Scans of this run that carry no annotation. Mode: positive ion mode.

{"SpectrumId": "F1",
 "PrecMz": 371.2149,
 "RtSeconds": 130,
 "peak_list": [[70.014, 6], [83.996, 8], [84.033, 26], [86.049, 7], [98.931, 8], [110.030, 7], [116.944, 6], [120.041, 9], [129.064, 100], [130.050, 5], [130.068, 6], [136.037, 5], [139.050, 5], [199.082, 6], [223.082, 5], [240.112, 11], [258.127, 9], [355.184, 4]]}

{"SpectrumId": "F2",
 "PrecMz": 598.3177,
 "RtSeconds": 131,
 "peak_list": [[115.047, 8], [141.065, 10], [155.049, 8], [169.067, 25], [173.062, 100], [189.058, 12], [242.091, 8], [244.107, 8], [252.114, 8], [258.124, 10], [270.127, 9], [309.139, 7], [327.152, 8], [341.169, 35], [380.218, 9], [408.216, 25], [426.227, 18], [598.321, 15]]}

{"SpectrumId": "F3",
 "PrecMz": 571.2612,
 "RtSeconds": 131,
 "peak_list": [[70.013, 18], [127.049, 51], [155.047, 50], [156.051, 7], [167.049, 6], [171.045, 10], [189.059, 8], [215.113, 7], [244.108, 11], [247.091, 21], [255.126, 19], [268.111, 13], [286.124, 17], [312.152, 17], [343.149, 8], [417.174, 15], [514.232, 10], [571.262, 100]]}

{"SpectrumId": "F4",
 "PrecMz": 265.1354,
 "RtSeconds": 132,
 "peak_list": [[70.014, 4], [72.030, 56], [73.033, 4], [84.033, 5], [91.007, 2], [103.011, 7], [107.007, 2], [120.041, 100], [121.044, 5], [131.012, 2], [149.027, 2], [162.984, 3], [166.054, 14]]}

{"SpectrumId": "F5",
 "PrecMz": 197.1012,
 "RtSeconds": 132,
 "peak_list": [[70.014, 34], [72.886, 18], [90.902, 16], [98.016, 20], [98.931, 45], [100.032, 14], [116.946, 32], [124.074, 51], [132.922, 58], [134.961, 10], [150.935, 81], [153.033, 13], [154.040, 100], [155.047, 17], [168.947, 12], [169.103, 24], [173.954, 13], [197.100, 28]]}

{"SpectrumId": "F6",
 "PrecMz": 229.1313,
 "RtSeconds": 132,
 "peak_list": [[70.014, 100], [86.012, 13], [86.049, 13], [114.014, 10], [130.026, 19], [136.075, 17], [143.038, 63], [144.044, 13], [146.028, 8], [154.033, 18], [156.048, 12], [157.056, 16], [158.064, 94], [167.042, 9], [168.050, 35], [170.037, 30], [199.117, 12], [227.116, 30]]}

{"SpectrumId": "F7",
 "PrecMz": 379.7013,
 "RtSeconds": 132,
 "peak_list": [[86.013, 21], [86.048, 14], [110.029, 37], [120.041, 16], [127.048, 11], [129.064, 31], [136.039, 11], [155.048, 17], [173.062, 24], [176.052, 28], [211.093, 21], [221.079, 100], [230.091, 12], [249.077, 82], [268.120, 15], [285.149, 20], [370.246, 41], [371.250, 12]]}

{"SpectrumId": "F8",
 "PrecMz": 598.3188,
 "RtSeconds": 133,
 "peak_list": [[141.067, 21], [155.048, 17], [169.065, 24], [171.045, 17], [173.061, 100], [174.067, 12], [188.077, 13], [189.060, 33], [242.091, 14], [244.112, 14], [286.123, 17], [311.156, 12], [341.169, 23], [380.224, 12], [408.214, 14], [412.208, 12], [426.226, 19], [430.184, 16]]}

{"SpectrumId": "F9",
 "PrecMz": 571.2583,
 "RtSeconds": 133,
 "peak_list": [[70.014, 16], [127.048, 63], [129.065, 9], [155.048, 67], [167.050, 9], [171.046, 13], [189.057, 10], [244.108, 10], [247.090, 41], [248.092, 8], [255.126, 14], [268.110, 16], [286.122, 11], [312.152, 16], [325.138, 14], [417.174, 27], [514.231, 22], [571.262, 100]]}

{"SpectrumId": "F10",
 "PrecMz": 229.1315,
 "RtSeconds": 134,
 "peak_list": [[67.997, 7], [70.014, 100], [86.013, 24], [86.049, 16], [114.014, 16], [114.050, 7], [130.027, 16], [136.075, 15], [143.038, 30], [153.103, 8], [154.031, 6], [156.047, 6], [157.056, 8], [158.064, 56], [168.050, 14], [170.037, 54], [199.118, 17], [227.115, 28]]}

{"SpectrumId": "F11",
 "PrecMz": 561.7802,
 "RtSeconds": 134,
 "peak_list": [[70.014, 29], [141.066, 17], [155.048, 17], [169.066, 21], [189.059, 65], [212.078, 21], [244.108, 100], [268.111, 20], [349.175, 27], [355.173, 47], [411.702, 16], [414.190, 57], [414.237, 25], [440.215, 34], [442.235, 74], [443.237, 17], [511.246, 41], [561.779, 19]]}

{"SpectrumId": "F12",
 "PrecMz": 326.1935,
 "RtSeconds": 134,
 "peak_list": [[70.014, 39], [84.033, 6], [86.013, 4], [98.016, 9], [110.029, 15], [120.040, 11], [126.017, 5], [129.064, 21], [136.039, 10], [141.066, 4], [155.051, 5], [156.043, 7], [175.088, 5], [183.121, 4], [195.085, 4], [229.132, 100], [230.135, 10], [326.194, 9]]}

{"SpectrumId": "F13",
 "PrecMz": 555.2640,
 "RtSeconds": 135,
 "peak_list": [[70.014, 44], [127.048, 61], [129.064, 15], [141.066, 16], [155.048, 77], [171.044, 21], [187.079, 100], [189.060, 21], [226.096, 21], [226.129, 15], [244.107, 89], [272.141, 17], [301.134, 85], [357.166, 31], [454.224, 22], [520.747, 26], [521.240, 23], [553.279, 25]]}

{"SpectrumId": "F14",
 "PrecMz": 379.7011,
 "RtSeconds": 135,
 "peak_list": [[70.013, 17], [86.049, 9], [110.030, 18], [120.040, 12], [127.048, 11], [129.064, 12], [136.040, 7], [155.049, 9], [173.061, 19], [173.098, 9], [211.093, 8], [221.080, 21], [230.090, 11], [249.078, 13], [279.116, 100], [280.121, 17], [359.078, 11], [370.245, 12]]}

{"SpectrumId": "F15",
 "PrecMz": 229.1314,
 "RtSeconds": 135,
 "peak_list": [[67.998, 6], [70.014, 100], [86.013, 22], [86.049, 20], [110.030, 5], [114.013, 17], [114.051, 5], [136.074, 15], [143.037, 10], [144.045, 5], [153.033, 7], [153.104, 9], [158.063, 15], [168.050, 9], [170.038, 37], [199.119, 9], [227.115, 24], [229.131, 8]]}

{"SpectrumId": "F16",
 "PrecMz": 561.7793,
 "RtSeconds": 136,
 "peak_list": [[70.013, 30], [141.067, 19], [155.049, 19], [169.066, 24], [171.046, 19], [173.060, 21], [189.059, 78], [212.078, 24], [244.108, 100], [268.110, 20], [349.176, 28], [355.173, 41], [414.190, 48], [414.238, 25], [440.215, 31], [442.234, 77], [443.238, 21], [511.247, 46]]}

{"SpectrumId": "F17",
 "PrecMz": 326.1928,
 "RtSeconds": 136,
 "peak_list": [[70.014, 43], [83.997, 4], [84.032, 6], [86.011, 4], [86.049, 8], [98.014, 10], [110.029, 15], [120.040, 9], [126.016, 4], [129.064, 10], [136.039, 10], [141.069, 4], [156.044, 5], [167.088, 4], [183.120, 13], [229.131, 100], [230.134, 17], [326.195, 11]]}

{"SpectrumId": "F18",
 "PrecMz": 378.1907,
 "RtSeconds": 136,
 "peak_list": [[70.014, 27], [72.030, 6], [86.050, 5], [110.029, 8], [120.041, 8], [127.049, 4], [129.064, 6], [136.039, 8], [143.046, 4], [155.049, 6], [169.103, 7], [173.061, 9], [182.051, 4], [197.102, 5], [221.080, 6], [279.116, 100], [280.118, 12], [370.246, 5]]}

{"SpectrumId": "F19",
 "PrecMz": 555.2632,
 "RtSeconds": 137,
 "peak_list": [[70.014, 41], [110.030, 20], [127.048, 44], [129.064, 39], [155.047, 56], [156.045, 20], [169.102, 20], [187.079, 100], [189.058, 40], [215.113, 20], [226.094, 24], [244.107, 94], [254.131, 23], [301.133, 47], [327.120, 29], [454.221, 25], [520.742, 28], [553.293, 37]]}

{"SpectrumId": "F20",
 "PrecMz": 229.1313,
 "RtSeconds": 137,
 "peak_list": [[67.997, 15], [70.014, 100], [71.017, 8], [86.013, 57], [86.049, 21], [114.014, 32], [114.051, 25], [125.032, 25], [136.075, 26], [143.041, 8], [153.067, 6], [153.105, 18], [158.063, 10], [168.048, 7], [170.037, 44], [181.104, 8], [199.116, 20], [227.116, 72]]}

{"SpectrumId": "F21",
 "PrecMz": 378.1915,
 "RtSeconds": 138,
 "peak_list": [[70.014, 26], [86.011, 4], [86.049, 5], [110.029, 10], [120.042, 8], [127.048, 6], [129.064, 10], [136.040, 9], [155.049, 4], [169.102, 7], [171.046, 4], [173.062, 5], [182.053, 7], [197.101, 7], [221.079, 5], [279.116, 100], [280.118, 17], [370.245, 4]]}

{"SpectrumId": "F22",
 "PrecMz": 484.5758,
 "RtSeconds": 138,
 "peak_list": [[70.014, 40], [72.029, 24], [86.012, 22], [117.062, 39], [127.049, 100], [129.064, 53], [141.068, 15], [155.048, 78], [171.046, 31], [173.061, 17], [194.054, 24], [211.083, 23], [228.111, 41], [268.110, 35], [325.137, 18], [417.251, 34], [450.725, 24], [451.227, 15]]}

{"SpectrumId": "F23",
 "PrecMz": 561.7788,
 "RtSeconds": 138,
 "peak_list": [[70.014, 27], [86.013, 15], [120.042, 21], [129.064, 20], [141.066, 14], [155.048, 21], [173.062, 23], [177.072, 15], [189.059, 100], [212.078, 35], [230.090, 16], [244.108, 56], [349.175, 46], [355.175, 19], [377.172, 18], [414.192, 25], [442.235, 40], [511.248, 27]]}

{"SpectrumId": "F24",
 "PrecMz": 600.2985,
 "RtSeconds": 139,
 "peak_list": [[86.013, 14], [129.065, 9], [143.046, 9], [155.048, 10], [171.046, 54], [188.074, 16], [189.059, 100], [214.094, 10], [242.091, 58], [256.145, 8], [260.105, 22], [284.144, 12], [299.120, 18], [355.149, 9], [384.213, 20], [412.210, 23], [430.186, 75], [431.188, 19]]}

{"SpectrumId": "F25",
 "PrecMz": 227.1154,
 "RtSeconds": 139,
 "peak_list": [[67.998, 13], [70.014, 17], [71.993, 8], [86.013, 70], [86.049, 17], [114.014, 45], [114.050, 39], [125.032, 16], [136.075, 31], [143.045, 9], [153.068, 5], [153.105, 16], [154.090, 6], [170.037, 35], [181.067, 10], [181.104, 6], [199.117, 29], [227.115, 100]]}

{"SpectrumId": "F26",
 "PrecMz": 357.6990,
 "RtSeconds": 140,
 "peak_list": [[70.013, 50], [84.033, 27], [86.049, 100], [110.030, 42], [116.030, 32], [120.041, 66], [127.048, 37], [129.065, 82], [136.040, 20], [155.048, 50], [156.048, 21], [163.045, 20], [185.074, 22], [185.135, 24], [213.107, 20], [239.127, 35], [245.092, 51], [255.124, 21]]}

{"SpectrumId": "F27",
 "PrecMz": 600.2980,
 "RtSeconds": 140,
 "peak_list": [[86.013, 10], [127.047, 17], [129.064, 16], [143.046, 14], [143.081, 14], [155.048, 20], [171.046, 62], [188.075, 17], [189.059, 100], [242.092, 56], [244.108, 11], [260.104, 38], [284.142, 12], [299.121, 15], [384.212, 11], [412.212, 21], [430.186, 70], [431.188, 18]]}

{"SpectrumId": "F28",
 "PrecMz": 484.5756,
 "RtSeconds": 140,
 "peak_list": [[70.014, 97], [72.030, 29], [84.033, 28], [86.013, 32], [86.049, 55], [110.028, 29], [117.061, 31], [127.048, 71], [129.064, 100], [143.046, 29], [155.048, 96], [171.044, 72], [189.059, 37], [211.083, 29], [227.114, 57], [244.107, 64], [268.110, 33], [285.139, 25]]}

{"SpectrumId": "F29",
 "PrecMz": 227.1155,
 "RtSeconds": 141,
 "peak_list": [[67.997, 18], [70.014, 17], [71.994, 10], [80.000, 8], [86.013, 70], [86.049, 16], [114.014, 42], [114.051, 39], [125.032, 22], [136.075, 38], [143.042, 14], [153.105, 14], [154.089, 10], [158.065, 14], [170.037, 42], [181.068, 11], [199.117, 33], [227.116, 100]]}

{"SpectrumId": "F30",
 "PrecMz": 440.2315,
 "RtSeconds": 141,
 "peak_list": [[70.013, 13], [86.012, 8], [86.049, 8], [127.048, 70], [143.046, 12], [155.048, 100], [156.051, 6], [171.046, 17], [183.119, 16], [212.078, 16], [213.097, 8], [240.150, 8], [250.134, 7], [255.125, 12], [278.129, 7], [325.172, 9], [327.154, 9], [425.207, 13]]}

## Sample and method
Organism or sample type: Paenibacillus peoriae
Instrument: impact HD
Preparation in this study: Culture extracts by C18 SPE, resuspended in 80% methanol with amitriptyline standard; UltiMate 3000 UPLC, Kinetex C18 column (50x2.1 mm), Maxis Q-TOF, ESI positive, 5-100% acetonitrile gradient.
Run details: strain: DSM 8320; setting: growth temperature 30 C; medium: DSMZ medium 830; extract: methanol
Study: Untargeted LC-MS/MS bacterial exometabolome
